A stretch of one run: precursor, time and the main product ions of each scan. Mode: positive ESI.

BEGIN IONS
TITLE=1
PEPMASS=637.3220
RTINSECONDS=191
164.071 3
180.098 3
269.128 3
270.136 3
271.143 5
284.151 5
285.158 7
329.149 4
331.078 2
343.165 58
344.173 100
345.175 18
346.178 3
469.257 14
470.264 4
512.241 10
637.324 75
END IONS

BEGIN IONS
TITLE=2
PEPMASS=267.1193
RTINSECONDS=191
84.082 6
92.056 4
97.066 4
101.060 7
111.078 4
113.032 4
117.069 4
122.088 5
123.043 4
133.994 4
142.011 4
151.039 4
154.086 3
164.037 5
175.123 4
180.007 3
183.117 3
202.070 4
223.157 4
228.193 5
231.134 6
240.168 5
247.094 4
248.141 6
250.108 6
265.197 4
265.233 4
267.120 100
END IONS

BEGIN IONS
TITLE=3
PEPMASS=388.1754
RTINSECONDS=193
102.089 9
133.065 81
149.060 10
160.129 10
165.052 7
177.054 69
178.058 8
193.049 9
200.140 20
205.025 6
205.048 39
206.054 7
216.158 6
228.134 20
238.108 23
250.107 35
257.187 6
279.234 6
297.113 18
313.109 9
325.107 14
355.117 12
368.240 6
370.163 46
370.256 10
371.173 15
386.261 12
388.177 100
END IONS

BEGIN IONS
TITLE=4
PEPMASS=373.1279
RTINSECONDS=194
86.096 11
126.089 12
133.102 8
149.059 10
160.134 19
161.137 8
167.067 9
187.145 9
197.126 8
215.133 14
223.069 7
239.066 8
253.083 18
256.188 10
271.095 30
282.086 7
284.060 8
288.199 9
313.108 47
314.111 20
328.218 7
344.068 9
355.117 100
356.122 23
371.210 11
371.237 18
371.297 9
373.131 17
END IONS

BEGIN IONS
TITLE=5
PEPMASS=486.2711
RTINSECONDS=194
89.058 14
124.078 3
133.085 17
138.090 4
144.078 3
156.075 7
166.091 5
177.112 8
178.098 7
180.099 6
182.088 4
196.107 6
287.145 3
288.158 4
301.166 5
303.170 3
343.177 8
345.141 9
349.139 8
350.140 3
359.195 3
361.188 76
362.190 12
363.156 3
438.296 3
480.810 4
484.302 40
486.271 100
END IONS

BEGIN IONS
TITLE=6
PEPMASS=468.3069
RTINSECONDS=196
97.098 1
110.070 13
111.075 1
125.096 1
126.092 2
156.076 33
157.079 2
179.032 1
180.101 3
240.100 1
278.186 1
282.114 1
285.158 1
328.117 1
337.124 1
344.174 1
345.181 5
346.129 10
346.182 1
347.129 1
420.283 1
422.303 1
433.269 1
466.290 7
468.307 100
END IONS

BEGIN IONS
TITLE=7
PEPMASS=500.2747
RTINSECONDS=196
84.080 10
87.043 6
89.060 13
124.080 7
126.090 6
133.085 25
155.098 7
159.078 5
168.102 13
173.047 9
177.113 22
180.103 19
186.092 6
192.105 6
209.071 7
221.137 10
243.152 9
265.160 6
307.141 10
313.156 6
315.182 6
357.183 8
375.189 39
376.194 9
377.132 15
497.756 6
498.274 15
500.276 100
END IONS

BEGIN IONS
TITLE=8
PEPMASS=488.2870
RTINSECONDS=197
86.094 2
110.070 4
156.077 3
160.087 4
162.088 2
168.101 3
178.097 38
179.100 6
180.100 6
184.107 3
196.065 2
196.108 88
197.111 9
345.146 4
349.139 7
361.187 3
485.304 21
486.223 3
486.268 3
486.305 8
488.287 100
END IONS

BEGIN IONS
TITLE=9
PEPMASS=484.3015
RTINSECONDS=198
97.100 1
110.070 8
112.087 2
133.066 1
137.059 1
156.076 11
157.077 2
157.122 1
160.083 1
175.117 2
178.096 18
180.102 4
193.121 2
195.079 2
196.107 40
211.133 3
222.140 1
233.159 2
269.132 1
287.103 1
345.146 2
349.141 2
359.199 1
438.295 3
439.301 2
440.323 2
482.315 2
484.302 100
END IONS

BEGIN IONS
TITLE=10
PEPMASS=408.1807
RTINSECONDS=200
86.096 2
107.045 4
166.084 3
169.101 2
215.174 2
257.048 2
278.086 2
279.079 2
291.180 3
292.095 6
304.094 5
307.081 9
320.091 6
321.097 11
322.109 25
323.112 5
324.118 2
334.109 5
336.124 50
337.129 40
338.132 8
339.153 2
350.139 11
351.144 3
391.162 2
406.162 4
406.262 5
408.181 100
END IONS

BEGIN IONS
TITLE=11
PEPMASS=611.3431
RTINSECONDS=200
122.052 4
139.037 5
150.092 4
180.101 14
194.082 8
211.117 5
231.111 4
285.159 12
301.154 11
302.159 5
305.102 5
305.183 7
329.154 4
343.166 23
344.172 45
345.177 14
352.216 5
467.240 4
468.249 77
469.252 24
470.259 6
486.266 4
593.334 51
594.334 25
608.332 5
609.232 4
609.335 7
611.346 100
END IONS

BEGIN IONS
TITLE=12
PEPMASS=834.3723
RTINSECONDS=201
120.078 4
139.037 2
151.038 2
155.068 2
176.071 2
180.101 100
181.048 3
181.103 9
207.103 2
285.231 2
305.187 13
315.203 2
327.095 2
327.131 2
336.122 2
374.175 2
449.161 2
483.248 2
490.138 2
498.296 2
530.193 12
531.200 10
602.249 2
625.326 2
683.117 3
831.272 3
832.377 2
834.377 23
END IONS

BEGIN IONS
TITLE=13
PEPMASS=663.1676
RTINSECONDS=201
126.089 25
127.039 11
167.072 20
180.102 24
181.049 22
184.098 12
194.083 19
207.065 66
245.087 12
247.058 30
280.104 15
289.069 48
290.074 24
297.118 14
309.129 13
317.104 12
331.084 67
332.080 14
333.097 20
334.102 15
337.108 14
338.113 13
343.121 12
364.229 11
479.097 11
645.160 22
660.259 12
663.172 100
END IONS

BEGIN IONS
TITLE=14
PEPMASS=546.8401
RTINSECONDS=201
86.094 15
87.044 13
89.058 100
124.078 20
131.071 14
133.085 87
136.073 30
155.099 12
177.083 13
177.111 32
178.116 16
180.104 28
189.119 16
197.132 15
199.127 31
221.139 26
233.085 16
237.081 13
243.148 21
265.164 25
337.105 83
338.107 22
514.287 13
538.336 16
544.264 13
544.367 25
545.298 14
546.844 22
END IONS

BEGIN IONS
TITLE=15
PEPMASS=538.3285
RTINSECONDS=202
86.097 8
89.058 100
102.067 9
124.080 19
126.091 12
133.085 100
134.089 14
155.101 12
157.070 10
177.112 69
180.102 64
181.048 12
181.109 12
199.121 12
212.134 7
220.132 9
221.136 27
243.155 20
245.128 7
267.079 7
282.100 8
305.188 21
306.185 17
354.659 8
449.312 14
517.306 9
535.271 9
536.250 10
END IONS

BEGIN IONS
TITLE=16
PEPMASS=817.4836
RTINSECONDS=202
120.082 7
171.149 16
180.102 10
181.050 6
217.133 45
244.137 12
245.128 33
296.188 8
302.149 6
332.156 16
363.206 6
371.185 5
389.186 23
390.181 9
406.211 5
460.249 16
461.265 6
488.247 34
489.255 11
587.318 18
619.343 58
620.346 27
621.327 7
686.396 14
797.308 6
814.432 6
815.463 8
817.484 100
END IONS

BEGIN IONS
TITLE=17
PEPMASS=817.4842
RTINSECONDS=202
171.144 3
180.100 4
181.052 3
198.124 3
216.135 4
217.132 14
244.131 5
245.129 15
246.127 3
332.156 6
343.164 3
371.169 7
375.219 3
389.178 12
460.258 5
488.250 13
489.248 5
587.312 6
588.315 3
619.269 3
619.345 33
620.341 10
621.363 4
686.384 6
687.380 3
815.305 3
815.446 3
817.486 100
END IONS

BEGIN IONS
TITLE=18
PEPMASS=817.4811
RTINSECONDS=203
126.091 7
145.060 5
168.102 10
171.153 5
181.043 5
206.079 6
217.096 5
217.135 29
244.126 8
245.127 14
274.119 6
287.169 6
302.154 5
305.185 5
314.145 7
332.157 17
375.225 6
389.181 15
460.257 12
488.250 21
489.246 9
495.294 5
619.285 6
619.346 38
620.349 22
686.391 11
815.331 7
817.483 100
END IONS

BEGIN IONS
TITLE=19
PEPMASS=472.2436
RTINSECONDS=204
124.074 6
168.065 5
180.101 100
181.104 13
201.127 2
303.170 43
304.175 9
336.123 4
347.160 46
348.161 7
437.342 2
469.305 7
470.274 2
470.317 3
472.243 89
END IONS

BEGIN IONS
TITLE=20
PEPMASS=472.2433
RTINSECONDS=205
145.101 4
147.113 4
157.081 4
168.063 8
168.101 6
180.101 100
181.104 11
199.151 4
278.076 4
292.096 11
303.170 36
304.170 4
306.076 5
320.089 19
321.100 19
322.101 4
336.123 89
337.125 21
345.144 16
346.130 6
347.162 35
348.161 5
437.337 7
469.309 12
470.229 6
470.267 5
470.316 7
472.244 48
END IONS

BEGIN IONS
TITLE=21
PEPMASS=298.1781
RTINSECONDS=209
83.084 39
95.084 3
108.081 2
124.073 4
126.091 100
127.096 11
134.097 3
152.071 6
163.076 3
166.085 11
178.088 6
180.094 3
198.115 7
211.121 11
212.128 5
223.122 2
225.139 2
227.152 3
244.059 3
268.174 5
269.137 2
271.130 4
272.151 2
285.158 12
286.161 4
289.159 2
293.185 3
298.179 56
END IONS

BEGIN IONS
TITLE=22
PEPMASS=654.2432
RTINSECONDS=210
89.059 5
133.083 3
180.099 6
278.078 5
292.098 10
293.101 4
304.096 3
305.183 2
306.079 5
320.092 11
321.100 14
322.101 5
336.067 3
336.123 100
337.108 28
338.110 6
338.134 9
430.330 3
510.228 3
651.303 2
654.247 29
END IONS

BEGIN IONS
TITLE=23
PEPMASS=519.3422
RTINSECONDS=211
116.068 4
119.083 4
126.092 4
131.081 5
132.066 6
147.113 4
180.100 41
181.105 6
236.107 7
245.152 5
273.151 4
294.109 10
303.176 5
305.185 13
370.279 5
375.191 14
388.285 100
389.286 21
390.289 7
403.225 4
417.182 4
429.308 9
500.287 9
506.190 4
516.263 5
517.188 5
517.343 7
519.338 39
END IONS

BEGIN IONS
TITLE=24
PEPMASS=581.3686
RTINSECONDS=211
83.084 5
86.095 6
133.104 6
143.084 6
149.079 5
152.105 9
165.055 5
166.090 6
168.101 5
177.109 5
180.100 15
209.124 6
273.086 5
293.191 7
331.202 32
332.202 7
336.116 9
368.219 6
453.208 5
456.284 56
457.285 11
458.252 6
516.711 6
524.191 6
578.298 11
579.241 7
579.342 16
581.368 100
END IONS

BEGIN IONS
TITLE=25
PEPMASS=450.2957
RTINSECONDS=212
89.058 5
110.070 6
128.070 7
133.087 4
156.076 6
161.130 4
177.112 2
180.103 3
293.210 7
294.214 2
404.293 6
430.332 100
431.334 34
432.339 8
448.339 5
450.296 81
END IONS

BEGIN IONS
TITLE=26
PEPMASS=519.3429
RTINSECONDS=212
126.089 7
132.066 5
145.099 6
168.102 5
180.103 66
181.105 6
189.128 6
206.116 6
213.125 6
293.189 5
305.184 17
371.276 8
375.198 5
388.282 100
389.284 25
390.288 7
429.313 10
443.284 5
455.314 7
500.272 9
501.279 6
501.312 6
502.317 10
503.321 6
516.305 5
517.232 5
517.295 10
519.342 27
END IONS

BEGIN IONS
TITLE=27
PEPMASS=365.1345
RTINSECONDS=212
107.085 5
117.087 8
119.086 4
121.099 5
126.086 5
133.073 4
140.109 4
152.059 4
157.101 4
166.087 4
178.083 7
180.103 7
185.112 4
193.060 4
194.118 7
212.099 4
216.096 4
241.128 6
268.157 9
271.097 4
299.139 4
304.686 4
309.187 4
314.178 4
346.200 9
353.202 4
363.291 4
365.137 100
END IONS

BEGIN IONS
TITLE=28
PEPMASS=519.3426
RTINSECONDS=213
114.054 3
132.063 5
166.084 2
168.102 2
173.130 2
180.101 10
181.103 2
199.110 2
213.121 3
353.248 2
370.275 3
388.285 100
389.239 2
389.286 29
390.292 7
412.279 4
425.269 3
429.313 11
430.313 3
443.284 3
490.317 4
502.315 8
516.280 2
517.321 3
519.344 38
END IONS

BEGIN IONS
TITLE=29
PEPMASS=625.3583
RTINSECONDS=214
180.100 9
211.123 5
245.128 3
271.146 3
285.161 8
301.157 15
303.165 3
329.149 4
343.163 18
344.172 38
345.177 8
370.129 4
371.129 7
408.228 5
468.183 4
468.249 67
469.252 20
470.251 6
591.321 5
593.334 100
594.337 33
595.337 9
622.025 5
622.244 3
623.250 4
623.310 4
623.339 5
625.361 88
END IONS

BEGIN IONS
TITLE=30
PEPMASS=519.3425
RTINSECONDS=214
114.054 3
121.102 3
132.064 10
180.104 17
199.148 3
213.164 2
256.096 3
293.196 3
297.165 3
301.223 3
305.187 4
370.279 3
388.284 100
389.287 22
390.290 5
424.285 4
425.280 3
429.309 10
430.277 3
442.296 6
485.310 3
490.312 3
502.314 7
503.313 3
516.276 6
516.345 5
517.279 6
519.341 47
END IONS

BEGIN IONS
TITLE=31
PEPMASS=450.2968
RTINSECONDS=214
93.068 2
110.071 4
112.084 2
128.070 2
133.083 2
136.062 2
146.092 2
156.076 10
180.101 3
255.206 2
263.138 2
273.221 2
287.211 2
293.192 2
404.292 10
405.282 2
406.296 2
429.317 5
430.237 2
430.332 38
431.228 2
431.337 12
432.326 2
432.350 3
448.203 2
448.253 4
448.338 4
450.295 100
END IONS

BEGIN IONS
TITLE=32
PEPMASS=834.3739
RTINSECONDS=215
126.090 2
180.101 100
181.106 10
303.169 8
305.184 35
306.186 7
530.194 33
531.198 9
532.193 3
832.379 3
834.375 26
END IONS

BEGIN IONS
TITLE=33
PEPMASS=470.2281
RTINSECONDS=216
133.087 3
180.101 3
213.102 3
267.111 2
285.125 3
317.151 3
345.144 100
346.147 20
347.149 2
470.230 59
END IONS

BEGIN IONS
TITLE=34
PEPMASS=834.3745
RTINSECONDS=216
180.101 100
181.105 14
303.171 5
305.186 18
306.189 3
530.196 16
531.197 6
834.375 11
END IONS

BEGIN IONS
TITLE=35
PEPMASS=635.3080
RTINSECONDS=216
168.100 14
180.099 26
251.118 12
271.139 16
273.158 16
285.160 21
293.185 20
297.123 16
301.157 15
309.124 25
337.113 31
338.124 32
339.133 67
343.167 26
344.172 57
371.159 13
462.203 14
466.226 13
467.254 16
468.248 100
469.253 27
478.201 14
591.319 17
593.330 78
603.282 44
604.282 18
633.298 12
635.311 39
END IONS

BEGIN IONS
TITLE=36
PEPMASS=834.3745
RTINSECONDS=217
180.102 100
181.105 9
305.186 20
306.188 4
530.197 19
531.199 6
532.197 2
834.377 12
END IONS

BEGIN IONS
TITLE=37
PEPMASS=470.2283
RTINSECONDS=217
131.086 3
168.100 2
180.101 6
213.102 3
213.138 3
224.108 2
266.118 2
281.130 2
285.127 4
293.189 2
299.143 2
317.149 5
327.134 3
345.144 100
346.146 17
467.300 2
468.310 4
470.227 42
END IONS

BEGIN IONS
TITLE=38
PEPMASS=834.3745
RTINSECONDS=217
180.102 100
181.105 11
305.186 31
306.190 5
530.195 25
531.198 8
532.194 2
834.376 26
END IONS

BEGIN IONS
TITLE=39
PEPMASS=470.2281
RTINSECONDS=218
138.054 2
180.102 3
213.103 4
267.111 2
285.123 4
317.151 4
345.145 100
346.147 21
347.153 3
470.229 34
END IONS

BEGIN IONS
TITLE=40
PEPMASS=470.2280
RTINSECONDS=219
180.101 3
213.102 2
239.118 2
267.111 3
285.123 2
317.149 3
345.144 100
346.147 19
347.149 3
470.229 46
END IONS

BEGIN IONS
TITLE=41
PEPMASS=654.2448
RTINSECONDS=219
292.098 12
293.187 3
306.075 6
320.091 15
321.098 17
322.103 4
336.123 100
337.122 24
338.125 5
361.093 2
654.247 27
END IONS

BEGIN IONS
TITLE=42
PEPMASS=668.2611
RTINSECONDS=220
180.100 3
278.080 4
292.098 9
304.101 3
306.075 6
320.089 16
321.098 16
322.102 4
336.123 100
337.125 26
338.129 4
668.262 30
END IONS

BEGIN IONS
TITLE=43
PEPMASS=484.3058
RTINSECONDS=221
84.079 1
126.092 1
145.102 1
149.128 1
160.073 1
180.101 1
186.093 2
188.105 2
200.105 1
202.124 1
299.099 1
336.129 1
339.203 1
350.222 2
364.231 1
420.287 1
430.276 1
437.295 2
448.285 10
449.287 3
450.283 1
466.297 25
467.299 9
468.303 2
482.216 1
482.267 1
482.324 1
484.305 100
END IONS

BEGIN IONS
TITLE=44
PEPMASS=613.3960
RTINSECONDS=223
122.095 8
164.105 4
180.101 5
182.117 49
183.121 7
247.181 11
307.201 100
308.204 18
309.208 2
END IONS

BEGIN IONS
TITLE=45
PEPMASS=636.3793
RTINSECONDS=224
168.102 2
180.101 3
271.143 2
279.113 12
280.116 3
297.123 8
298.127 4
309.123 4
321.122 4
329.184 100
330.187 18
336.126 3
337.115 8
338.124 4
339.134 40
340.134 8
371.160 5
462.204 10
463.207 5
464.206 2
464.225 2
478.199 5
480.212 3
603.280 43
604.283 15
605.293 3
END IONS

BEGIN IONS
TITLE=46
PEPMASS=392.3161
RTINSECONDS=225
109.102 7
110.068 7
119.086 10
133.102 10
147.119 7
153.092 7
166.085 8
167.097 9
175.150 7
180.100 16
187.151 10
227.120 7
257.184 9
262.120 7
336.087 6
339.269 11
357.275 43
358.277 11
359.307 8
364.165 7
374.229 7
374.275 6
375.210 7
390.125 8
390.182 8
390.231 9
390.265 31
392.317 100
END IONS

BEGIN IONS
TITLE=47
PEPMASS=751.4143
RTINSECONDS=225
120.080 4
125.060 4
133.100 3
163.084 4
168.099 12
180.102 100
181.101 15
213.123 3
273.168 3
275.057 4
282.176 3
293.187 11
294.184 3
305.186 16
306.192 9
336.129 4
383.180 3
409.219 4
447.238 39
448.238 7
593.338 3
719.391 3
748.233 3
748.331 3
748.386 3
749.368 5
749.418 3
751.413 41
END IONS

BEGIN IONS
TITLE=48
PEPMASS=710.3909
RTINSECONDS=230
147.048 4
149.127 4
166.089 5
180.101 14
247.125 5
271.158 4
293.127 18
301.148 6
326.164 6
345.185 4
365.141 17
401.205 5
404.222 4
417.204 5
458.204 5
459.217 8
460.220 18
461.229 5
470.263 5
583.352 7
585.307 25
586.310 8
595.349 5
707.340 5
708.312 5
708.373 17
708.432 15
710.392 100
END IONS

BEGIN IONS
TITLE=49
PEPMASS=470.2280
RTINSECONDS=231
214.145 3
233.079 3
261.109 3
273.162 8
283.200 2
301.155 100
302.157 24
327.228 2
353.206 4
425.298 8
450.298 2
453.339 3
467.328 2
468.315 6
470.228 29
END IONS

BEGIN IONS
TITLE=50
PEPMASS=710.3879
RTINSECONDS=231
168.101 7
169.078 7
180.101 24
181.046 11
234.116 7
243.157 7
293.131 25
293.191 6
325.159 6
336.121 12
343.165 7
365.133 16
386.195 9
417.139 9
417.233 9
458.263 15
459.213 13
460.219 21
461.227 18
585.316 28
586.305 11
707.369 12
707.406 12
708.279 10
708.319 19
708.376 31
708.433 41
710.392 100
END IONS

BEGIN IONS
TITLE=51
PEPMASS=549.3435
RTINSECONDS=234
164.070 2
225.138 4
226.146 4
227.154 4
241.171 3
271.144 4
285.159 3
299.176 60
300.183 85
301.186 16
302.191 3
424.259 8
425.267 15
426.271 4
547.328 2
549.344 100
END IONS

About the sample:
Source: Homo sapiens
Acquired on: maXis
Study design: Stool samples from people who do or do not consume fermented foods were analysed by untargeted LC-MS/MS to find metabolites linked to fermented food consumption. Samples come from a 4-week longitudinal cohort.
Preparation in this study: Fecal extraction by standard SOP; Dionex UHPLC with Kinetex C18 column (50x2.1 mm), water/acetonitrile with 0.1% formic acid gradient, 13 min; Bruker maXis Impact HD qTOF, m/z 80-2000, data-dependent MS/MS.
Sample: material: feces
Dataset: Danone fermentation study
Keywords: fecal, fermentation, fermented foods
Accession: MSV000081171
